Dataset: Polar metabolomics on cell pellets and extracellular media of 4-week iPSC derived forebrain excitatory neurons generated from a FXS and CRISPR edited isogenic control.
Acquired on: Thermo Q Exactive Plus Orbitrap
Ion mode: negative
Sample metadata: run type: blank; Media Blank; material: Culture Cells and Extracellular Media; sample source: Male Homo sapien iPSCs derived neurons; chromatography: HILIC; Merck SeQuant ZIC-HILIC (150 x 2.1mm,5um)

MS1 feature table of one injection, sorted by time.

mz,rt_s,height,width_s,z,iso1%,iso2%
253.217,119,2.5e5,10,-,-,-
178.025,119,2.3e5,7,-,-,-
147.038,119,2.3e5,13,-,-,-
268.069,119,1.9e5,7,-,-,-
246.063,119,1.9e5,4,-,-,-
160.014,119,1.8e5,7,-,-,-
223.083,119,1.8e5,6,-,-,-
231.108,119,1.7e5,4,-,-,-
229.109,119,1.7e5,4,-,-,-
225.053,119,1.6e5,4,-,-,-
240.053,119,1.6e5,4,-,-,-
259.132,119,1.5e5,4,-,-,-
299.259,120,2.9e5,7,-,-,-
252.074,120,2.4e5,7,-,-,-
295.228,120,2.2e5,9,-,-,-
269.212,120,2.1e5,9,-,-,-
243.089,120,1.7e5,6,-,-,-
240.108,120,1.5e5,7,-,-,-
227.057,120,1.3e5,4,-,-,-
272.116,120,1.3e5,19,-,-,-
223.028,120,1.3e5,9,-,-,-
374.245,121,5.0e5,7,1,30,-
241.217,121,2.9e5,14,-,-,-
249.078,121,1.5e5,6,-,-,-
227.201,122,9.9e5,10,-,-,-
205.159,122,6.7e5,11,-,-,-
101.982,122,4.0e5,14,-,-,-
269.140,122,3.3e5,6,-,-,-
239.060,122,3.0e5,13,-,-,-
76.969,122,1.8e5,6,-,-,-
449.152,122,1.8e5,7,-,-,-
265.109,122,3.8e5,8,-,-,-
241.072,122,3.0e5,7,-,-,-
199.170,123,6.2e5,8,-,-,-
297.244,123,1.5e5,11,-,-,-
468.203,124,6.9e5,4,-,-,-
103.016,125,3.3e5,11,-,-,-
468.025,125,7.3e5,7,-,-,-
420.069,125,3.1e5,17,-,-,-
176.057,126,1.1e6,100,-,-,-
468.449,126,7.5e5,4,-,-,-
106.044,126,6.1e5,28,-,-,-
78.955,126,5.7e5,8,-,-,-
171.138,126,5.5e5,17,-,-,-
145.015,126,4.9e5,74,-,-,-
78.957,126,4.7e5,11,-,-,-
163.050,126,4.5e5,77,-,-,-
518.129,126,4.5e5,8,-,-,-
156.031,126,4.3e5,4,-,-,-
204.052,126,4.3e5,8,-,-,-
175.025,126,4.0e5,24,-,-,-
199.098,126,4.0e5,10,-,-,-
117.284,126,3.7e5,8,-,-,-
133.015,126,3.1e5,24,-,-,-
235.074,126,2.8e5,10,-,-,-
219.052,126,2.7e5,7,-,-,-
367.065,126,2.2e5,8,-,-,-
253.145,126,2.1e5,8,-,-,-
380.076,126,2.4e5,8,-,-,-
590.189,126,2.3e5,11,-,-,-
467.802,128,1.1e6,4,1,23,-
180.077,128,8.0e5,100,-,-,-
220.084,128,6.6e5,45,-,-,-
188.082,128,6.3e5,57,-,-,-
233.561,128,6.3e5,7,-,-,-
104.254,128,6.0e5,6,-,-,-
87.041,128,5.4e5,11,-,-,-
198.042,128,5.2e5,10,-,-,-
104.141,128,4.4e5,10,-,-,-
226.084,128,4.1e5,8,-,-,-
163.025,128,3.9e5,24,-,-,-
552.113,128,3.8e5,18,-,-,-
175.098,128,3.8e5,6,-,-,-
258.100,128,3.7e5,10,-,-,-
279.100,128,3.6e5,4,-,-,-
259.095,128,3.5e5,6,-,-,-
242.068,128,3.5e5,8,-,-,-
234.063,128,3.4e5,6,-,-,-
190.081,128,3.3e5,15,-,-,-
97.045,128,3.3e5,7,-,-,-
236.079,128,2.9e5,8,-,-,-
484.124,128,8.9e5,8,1,29,-
468.463,128,8.0e5,3,-,-,-
482.109,128,6.9e5,8,-,-,-
632.200,128,3.7e5,11,-,-,-
263.033,128,2.8e5,8,-,-,-
507.138,128,2.4e5,7,-,-,-
575.178,129,6.9e5,7,-,-,-
101.982,129,5.2e5,23,-,-,-
628.205,129,3.2e5,10,-,-,-
609.184,129,3.1e5,6,-,-,-
266.080,129,3.1e5,3,-,-,-
263.105,129,2.8e5,10,-,-,-
147.075,129,2.6e5,10,-,-,-
279.027,129,2.2e5,10,-,-,-
468.184,129,8.6e5,11,-,-,-
605.188,130,4.2e5,8,-,-,-
468.045,130,4.0e5,10,-,-,-
276.100,130,3.4e5,4,-,-,-
466.116,130,3.0e5,7,-,-,-
